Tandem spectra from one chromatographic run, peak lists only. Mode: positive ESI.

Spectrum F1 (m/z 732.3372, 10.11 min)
105.033|0.36;
163.073|0.08;
191.072|0.08;
239.104|0.05;
241.121|0.05;
263.142|0.17;
267.135|0.09;
281.151|0.30;
291.137|0.31;
309.146|0.69;
310.151|0.08;
327.157|1.00;
328.157|0.12;
369.166|0.09;
411.212|0.07;
413.169|0.18;
431.184|0.10;
449.191|0.09

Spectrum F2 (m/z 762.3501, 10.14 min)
105.032|0.39;
187.074|0.06;
215.069|0.07;
265.158|0.10;
283.166|0.18;
293.152|0.20;
311.162|0.37;
329.173|0.10;
353.173|0.06;
371.185|0.06;
399.213|0.21;
417.221|0.05;
441.221|0.06;
459.235|0.10;
501.247|0.20;
563.260|0.07;
623.283|1.00;
624.287|0.22

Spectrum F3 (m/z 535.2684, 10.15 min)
105.032|0.32;
139.075|0.14;
189.089|0.14;
203.105|0.07;
227.107|0.08;
237.125|0.07;
239.106|0.11;
241.121|0.09;
255.107|0.08;
265.154|0.12;
275.140|0.10;
283.166|0.19;
293.150|0.46;
294.156|0.07;
311.162|1.00;
312.169|0.22;
329.172|0.11;
433.199|0.15

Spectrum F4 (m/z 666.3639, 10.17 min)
71.086|0.06;
124.038|1.00;
125.043|0.04;
165.090|0.11;
191.068|0.06;
265.155|0.09;
269.150|0.06;
283.167|0.20;
287.160|0.09;
293.150|0.12;
311.163|0.54;
312.168|0.05;
329.173|0.69;
330.177|0.08;
434.192|0.22;
532.267|0.05;
550.279|0.33;
551.278|0.04

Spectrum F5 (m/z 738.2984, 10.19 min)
105.034|0.22;
265.158|0.14;
266.157|0.10;
293.148|0.18;
294.158|0.25;
331.132|0.10;
349.141|0.16;
391.149|0.11;
409.159|0.77;
410.159|0.34;
416.184|0.08;
493.220|0.09;
531.193|0.32;
532.198|0.17;
555.232|0.15;
615.256|0.39;
616.263|0.20;
738.295|1.00

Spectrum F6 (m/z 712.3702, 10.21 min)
105.032|0.29;
163.073|0.08;
191.070|0.08;
239.140|0.06;
263.141|0.18;
267.136|0.12;
281.151|0.32;
291.135|0.39;
309.147|0.86;
310.150|0.10;
327.156|1.00;
328.161|0.13;
369.169|0.07;
397.195|0.06;
407.218|0.09;
425.228|0.06;
431.187|0.06;
449.196|0.10

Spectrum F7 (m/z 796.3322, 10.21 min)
105.033|1.00;
187.071|0.14;
215.065|0.10;
265.155|0.10;
283.168|0.20;
293.152|0.19;
309.112|0.08;
311.161|0.47;
329.167|0.07;
353.172|0.09;
415.190|0.10;
433.202|0.28;
451.205|0.08;
475.210|0.09;
493.224|0.13;
535.232|0.19;
657.266|1.00;
658.259|0.20

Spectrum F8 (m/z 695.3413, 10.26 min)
105.033|0.62;
157.100|0.07;
191.067|0.08;
195.131|0.08;
211.113|0.10;
227.104|0.07;
263.145|0.19;
267.135|0.10;
281.153|0.43;
282.155|0.10;
291.139|0.12;
309.144|0.61;
310.152|0.21;
311.168|0.15;
327.155|1.00;
328.163|0.12;
329.156|0.07;
449.193|0.09

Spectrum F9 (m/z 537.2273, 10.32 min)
105.033|1.00;
106.037|0.05;
124.038|0.05;
237.124|0.05;
237.158|0.05;
247.145|0.08;
251.139|0.08;
265.156|0.65;
266.165|0.06;
275.141|0.13;
278.128|0.06;
293.152|0.64;
294.156|0.06;
373.140|0.06;
387.195|0.11;
397.179|0.07;
415.187|0.18;
537.224|0.27

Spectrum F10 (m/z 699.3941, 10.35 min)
105.033|0.15;
163.075|0.11;
191.068|0.08;
239.140|0.07;
241.121|0.06;
263.142|0.14;
267.135|0.10;
281.152|0.29;
282.155|0.13;
291.136|0.18;
292.139|0.08;
299.162|0.08;
309.147|0.60;
310.150|0.26;
327.158|1.00;
328.161|0.46;
425.229|0.09;
547.267|0.07

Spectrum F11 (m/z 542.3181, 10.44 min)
71.086|0.12;
235.148|0.26;
253.159|0.30;
263.143|0.31;
264.149|0.16;
265.159|0.14;
267.137|0.13;
281.152|0.70;
282.156|0.36;
291.137|0.25;
292.139|0.24;
309.147|1.00;
310.150|0.67;
327.152|0.14;
407.223|0.27;
408.222|0.15;
425.234|0.16;
426.231|0.14

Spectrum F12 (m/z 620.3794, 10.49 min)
187.110|0.04;
265.157|0.08;
275.140|0.12;
283.165|0.04;
293.152|0.90;
294.156|0.10;
311.163|0.43;
312.165|0.05;
335.161|0.03;
353.173|1.00;
354.176|0.14;
371.184|0.06;
431.205|0.03;
465.297|0.03

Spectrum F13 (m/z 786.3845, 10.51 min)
105.032|0.19;
124.038|1.00;
157.062|0.17;
253.159|0.13;
263.142|0.25;
281.149|0.45;
291.136|0.50;
309.145|0.90;
413.175|0.14;
414.168|0.15;
432.172|0.36;
450.187|0.46;
536.203|0.21;
554.213|0.30;
566.270|0.19;
572.226|0.21;
652.285|0.17;
670.298|0.14

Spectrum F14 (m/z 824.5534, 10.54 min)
219.171|0.05;
227.125|0.06;
257.188|0.09;
261.219|0.07;
267.158|0.07;
275.200|0.40;
333.237|0.08;
335.256|0.99;
336.260|0.16;
349.235|0.88;
350.238|0.11;
351.252|0.07;
555.396|0.09;
609.448|1.00;
610.450|0.22;
627.460|0.94;
628.462|0.25;
789.515|0.08

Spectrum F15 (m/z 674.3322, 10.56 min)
105.033|0.88;
159.079|0.22;
163.073|0.16;
165.090|0.17;
191.070|0.17;
211.111|0.10;
237.162|0.12;
251.143|0.15;
265.157|0.62;
269.152|0.16;
275.141|0.12;
283.167|0.41;
293.151|0.67;
311.161|1.00;
329.172|0.57;
395.217|0.11;
415.187|0.16;
517.256|0.14

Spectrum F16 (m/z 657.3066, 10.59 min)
105.033|1.00;
159.079|0.08;
211.111|0.17;
223.112|0.08;
247.147|0.16;
251.140|0.12;
265.157|0.50;
269.158|0.10;
275.140|0.14;
283.166|0.19;
293.152|0.77;
294.154|0.12;
311.162|0.54;
335.126|0.09;
387.191|0.10;
397.174|0.08;
415.185|0.34;
433.199|0.14

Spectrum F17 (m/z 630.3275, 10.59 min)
71.087|0.04;
291.100|0.04;
319.091|0.05;
322.119|0.06;
337.141|0.06;
349.105|1.00;
350.106|0.14;
381.131|0.41;
382.135|0.07;
497.212|0.54;
498.218|0.10

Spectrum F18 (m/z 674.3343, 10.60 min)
105.033|0.46;
159.079|0.14;
163.073|0.13;
165.090|0.16;
191.069|0.16;
251.142|0.11;
265.158|0.54;
269.151|0.12;
275.140|0.11;
283.167|0.34;
293.152|0.71;
311.163|1.00;
312.165|0.14;
329.173|0.69;
395.218|0.12;
415.187|0.22;
433.198|0.14;
517.255|0.15

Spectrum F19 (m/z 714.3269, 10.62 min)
105.032|0.29;
124.039|0.90;
159.079|0.12;
241.123|0.08;
265.158|0.38;
283.165|0.33;
293.151|0.49;
311.161|0.67;
312.165|0.10;
388.191|0.13;
406.199|0.10;
416.189|0.22;
434.193|1.00;
435.208|0.10;
476.203|0.19;
494.218|0.12;
538.224|0.08;
556.228|0.39

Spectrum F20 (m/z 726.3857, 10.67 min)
105.032|0.21;
157.064|0.25;
175.075|0.09;
195.116|0.06;
239.106|0.08;
253.157|0.06;
263.140|0.11;
269.172|0.13;
279.138|0.08;
281.152|0.48;
291.138|0.17;
309.146|1.00;
310.148|0.08;
327.155|0.23;
335.257|0.10;
393.210|0.06;
431.181|0.12;
529.384|0.11

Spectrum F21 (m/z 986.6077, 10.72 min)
121.100|0.07;
135.116|0.08;
159.115|0.09;
259.203|0.22;
261.219|0.17;
275.199|0.12;
291.194|0.10;
333.240|0.40;
335.256|1.00;
336.259|0.13;
349.235|0.15;
489.356|0.14;
529.386|0.20;
569.415|0.22;
593.453|0.11;
609.449|0.11;
611.464|0.75;
612.468|0.21

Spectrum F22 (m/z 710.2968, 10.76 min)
105.032|0.40;
121.027|1.00;
159.080|0.06;
163.075|0.08;
165.090|0.06;
189.089|0.05;
223.146|0.06;
251.137|0.05;
265.157|0.18;
275.144|0.07;
283.167|0.10;
293.152|0.28;
311.162|0.52;
312.164|0.06;
329.170|0.10;
415.185|0.11;
433.196|0.06;
553.220|0.09

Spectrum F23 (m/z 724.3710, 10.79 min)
83.049|0.30;
105.034|0.08;
163.074|0.08;
211.109|0.09;
239.141|0.08;
249.127|0.08;
263.139|0.24;
267.138|0.10;
281.152|0.28;
291.135|0.42;
309.146|1.00;
310.156|0.09;
327.156|0.42;
369.165|0.15;
391.189|0.10;
407.219|0.08;
409.193|0.10;
431.186|0.08

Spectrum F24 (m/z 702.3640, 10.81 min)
105.033|0.16;
159.078|0.13;
163.073|0.15;
165.090|0.12;
191.070|0.11;
193.084|0.08;
247.144|0.08;
251.139|0.13;
265.156|0.43;
269.151|0.09;
283.166|0.34;
293.152|0.84;
311.162|1.00;
312.163|0.11;
329.169|0.36;
415.185|0.19;
429.200|0.08;
433.197|0.09

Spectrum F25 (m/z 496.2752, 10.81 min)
107.048|0.38;
133.085|0.21;
149.095|0.75;
171.077|0.21;
189.090|0.16;
223.112|0.19;
237.125|0.42;
265.158|0.46;
283.169|0.64;
284.169|0.23;
293.155|0.45;
294.152|0.16;
311.162|1.00;
312.163|0.28;
455.342|0.19;
477.260|0.24;
478.265|0.21;
479.390|0.66

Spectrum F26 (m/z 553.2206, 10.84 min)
105.033|1.00;
106.037|0.07;
189.098|0.03;
201.165|0.04;
223.146|0.07;
231.097|0.04;
239.146|0.08;
241.124|0.05;
253.158|0.06;
263.136|0.10;
267.138|0.04;
281.154|0.20;
291.136|0.09;
295.168|0.04;
304.181|0.03;
309.146|0.20;
413.176|0.03;
553.219|0.11

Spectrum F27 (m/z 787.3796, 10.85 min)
97.100|0.07;
105.030|0.12;
107.085|0.07;
111.116|0.07;
172.106|0.13;
178.202|0.08;
184.073|0.14;
213.169|0.07;
220.106|0.08;
228.072|0.07;
247.237|0.07;
260.821|0.07;
273.232|0.14;
311.099|0.08;
313.277|0.07;
484.364|0.07;
494.280|0.07;
787.369|1.00

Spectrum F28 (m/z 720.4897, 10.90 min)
105.032|0.08;
131.050|0.18;
147.120|0.07;
165.127|0.13;
223.155|0.03;
265.159|0.05;
267.156|0.70;
268.164|0.04;
285.167|1.00;
286.169|0.06;
293.152|0.06;
309.148|0.05;
311.159|0.08;
313.271|0.89;
314.270|0.07;
523.397|0.77;
524.402|0.14;
541.403|0.07

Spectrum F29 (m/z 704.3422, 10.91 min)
105.033|0.96;
135.079|0.24;
213.125|0.26;
225.128|0.45;
241.121|0.29;
253.122|0.30;
265.159|0.18;
267.138|0.32;
281.152|0.62;
285.144|0.19;
293.152|0.24;
299.162|0.42;
309.146|0.70;
311.160|0.31;
312.163|0.29;
327.155|1.00;
345.172|0.20;
431.185|0.25

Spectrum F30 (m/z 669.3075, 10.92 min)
71.087|0.22;
105.034|1.00;
227.113|0.18;
239.109|0.18;
265.153|0.79;
281.151|0.54;
282.156|0.17;
283.167|0.28;
293.155|0.86;
294.154|0.53;
309.146|0.86;
311.162|0.47;
312.168|0.20;
353.173|0.42;
409.233|0.20;
415.187|0.18;
431.184|0.27;
553.220|0.27

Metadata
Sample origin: Euphorbia cyparissias
MS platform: Maxis II q-TOF
Preparation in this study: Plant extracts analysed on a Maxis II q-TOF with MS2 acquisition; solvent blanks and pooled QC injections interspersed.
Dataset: Various plant parts
Keywords: Euphorbia, LC-MS
